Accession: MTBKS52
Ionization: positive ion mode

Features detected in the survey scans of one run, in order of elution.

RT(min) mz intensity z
6.10 110.016 1.7e1 -
6.11 186.957 2.9e1 -
6.11 111.981 2.2e1 -
6.11 1048.121 1.7e1 -
6.11 115.968 1.5e1 -
6.12 671.191 6.8e1 -
6.14 691.222 3.1e1 -
6.14 100.508 1.9e1 -
6.16 211.131 4.2e1 -
6.16 817.245 2.2e1 -
6.19 110.020 2.0e1 -
6.19 112.957 1.5e1 -
6.19 891.501 1.5e1 -
6.20 112.019 2.2e1 -
6.21 821.194 4.6e1 -
6.22 775.221 1.5e1 -
6.22 171.993 1.4e1 -
6.26 128.953 5.1e1 -
6.26 643.163 3.4e1 -
6.26 110.017 2.0e1 -
6.27 115.966 1.5e1 -
6.27 271.186 2.1e1 -
6.28 111.985 1.8e1 -
6.28 130.007 1.8e1 -
6.30 509.142 7.1e1 -
6.30 186.959 4.3e1 -
6.30 287.054 4.1e1 -
6.30 527.155 3.1e1 -
6.31 112.015 3.2e1 -
6.32 209.153 1.9e1 -
6.33 197.154 7.9e1 -
6.33 422.280 4.1e1 -
6.33 394.246 3.7e1 -
6.33 1091.508 4.4e1 -
6.33 1092.482 2.9e1 -
6.34 683.352 5.9e1 -
6.35 613.162 1.9e1 -
6.36 669.178 6.9e1 -
6.36 111.988 2.5e1 -
6.36 154.992 1.4e1 -
6.37 670.173 1.9e1 -
6.38 110.017 1.7e1 -
6.38 979.295 2.9e1 -
6.39 158.001 3.0e1 -
6.42 115.970 1.4e1 -
6.44 111.985 2.2e1 -
6.45 169.978 1.8e1 -
6.46 269.133 2.7e1 -
6.46 139.990 1.6e1 -
6.47 128.953 5.4e1 -
6.47 186.958 3.6e1 -
6.48 141.961 5.2e1 -
6.48 114.974 1.5e1 -
6.48 112.960 1.5e1 -
6.49 166.089 3.3e1 -
6.50 893.469 3.0e1 -
6.50 171.995 1.6e1 -
6.53 130.967 6.0e1 -
6.53 823.337 5.3e1 -
6.53 894.123 3.4e1 -
6.53 110.017 2.4e1 -
6.54 112.016 2.7e1 -
6.57 699.198 7.0e1 -
6.57 113.967 6.7e1 -
6.57 558.317 5.7e1 -
6.57 594.197 2.8e1 -
6.57 115.965 2.0e1 -
6.58 186.954 3.6e1 -
6.58 563.259 3.2e1 -
6.60 158.003 3.3e1 -
6.60 169.980 2.1e1 -
6.61 141.959 5.2e1 -
6.61 761.259 2.5e1 -
6.62 729.365 6.3e1 -
6.62 301.257 5.7e1 -
6.62 764.394 4.4e1 -
6.62 711.349 4.0e1 -
6.62 112.013 3.3e1 -
6.62 283.246 2.6e1 -
6.63 567.311 7.3e1 -
6.63 703.298 3.9e1 -
6.63 568.323 2.2e1 -
6.64 771.330 2.4e1 -
6.64 769.352 2.3e1 -
6.64 693.335 1.6e1 -
6.64 463.304 1.5e1 -
6.65 130.969 6.3e1 -
6.68 158.005 2.9e1 -
6.68 100.509 1.8e1 -
6.70 301.253 3.4e1 -
6.71 111.987 1.8e1 -
6.73 113.965 7.4e1 -
6.73 154.998 2.0e1 -
6.74 477.284 1.8e1 -
6.76 186.959 5.4e1 -
6.76 128.951 4.6e1 -
6.79 1462.197 1.4e1 -
6.80 112.014 3.0e1 -
6.80 643.171 2.1e1 -
6.80 159.965 1.5e1 -
6.85 111.982 2.9e1 -
6.88 130.967 6.6e1 -
6.89 158.006 2.5e1 -
6.89 115.962 1.6e1 -
6.94 130.010 1.8e1 -
6.95 130.006 1.9e1 -
6.98 115.966 1.8e1 -
6.98 171.991 1.7e1 -
6.98 102.013 1.5e1 -
7.00 599.292 2.0e1 -
7.00 145.930 1.5e1 -
7.01 141.959 5.4e1 -
7.02 158.000 2.5e1 -
7.02 169.977 1.6e1 -
7.04 804.765 2.3e1 -
7.04 139.988 1.5e1 -
7.04 498.149 3.4e1 -
7.06 613.314 3.5e1 -
7.06 102.015 1.6e1 -
7.07 130.966 7.5e1 -
7.08 301.252 6.9e1 -
7.08 100.509 1.6e1 -
7.09 128.954 5.2e1 -
7.09 186.962 4.7e1 -
7.11 111.981 2.3e1 -
7.11 171.994 1.6e1 -
7.12 110.017 2.1e1 -
7.15 712.219 2.8e1 -
7.16 213.150 7.1e1 -
7.16 301.072 6.8e1 -
7.16 360.275 6.7e1 1
7.16 709.384 3.9e1 -
7.16 695.383 3.1e1 -
7.16 764.275 2.2e1 -
7.17 177.128 6.3e1 -
7.17 235.170 6.3e1 -
7.17 307.088 5.3e1 -
7.17 311.224 5.1e1 -
7.17 1092.511 4.9e1 -
7.17 585.412 4.9e1 -
7.17 487.338 4.7e1 -
7.17 267.068 4.2e1 -
7.17 135.118 3.7e1 -
7.17 717.366 3.4e1 -
7.17 1094.506 2.6e1 -
7.17 295.213 2.3e1 -
7.17 362.138 2.1e1 -
7.17 283.114 1.8e1 -
7.18 374.291 6.3e1 -
7.18 706.368 3.0e1 -
7.18 171.102 2.3e1 -
7.18 707.360 1.9e1 -
7.18 265.213 1.9e1 -
7.18 111.984 1.7e1 -
7.18 1461.379 1.5e1 -
7.18 107.082 1.4e1 -
7.18 595.281 1.4e1 -
7.19 697.340 7.7e1 -
7.19 133.101 3.7e1 -
7.20 478.295 2.0e1 -
7.20 692.370 6.9e1 -
7.20 477.281 6.7e1 -
7.20 495.289 3.7e1 -
7.21 557.167 7.4e1 -
7.21 639.337 6.8e1 -
7.21 640.327 2.2e1 -
7.23 139.991 1.5e1 -
7.24 112.956 1.5e1 -
7.26 186.958 3.8e1 -
7.26 111.985 2.6e1 -
7.26 130.007 1.7e1 -
7.27 112.016 3.8e1 -
7.28 477.275 3.1e1 -
7.29 128.952 6.0e1 -
7.29 331.081 3.0e1 -
7.29 169.972 1.4e1 -
7.30 130.966 6.4e1 -
7.31 154.997 1.8e1 -
7.31 729.364 1.6e1 -
7.34 100.508 1.5e1 -
7.35 145.933 1.8e1 -
7.37 139.987 2.0e1 -
7.37 145.927 1.4e1 -
7.37 115.967 2.0e1 -
7.37 114.970 1.6e1 -
7.38 186.959 4.4e1 -
7.39 158.004 3.1e1 -
7.40 102.014 1.5e1 -
7.42 433.116 2.3e1 -
7.42 154.995 1.7e1 -
7.42 141.960 5.1e1 -
7.42 396.224 3.8e1 -
7.42 473.137 3.7e1 -
7.42 100.511 1.5e1 -
7.43 432.102 1.9e1 -
7.48 158.001 2.6e1 -
7.48 241.884 1.9e1 -
7.48 111.983 2.6e1 -
7.49 130.011 1.7e1 -
7.51 112.015 3.5e1 -
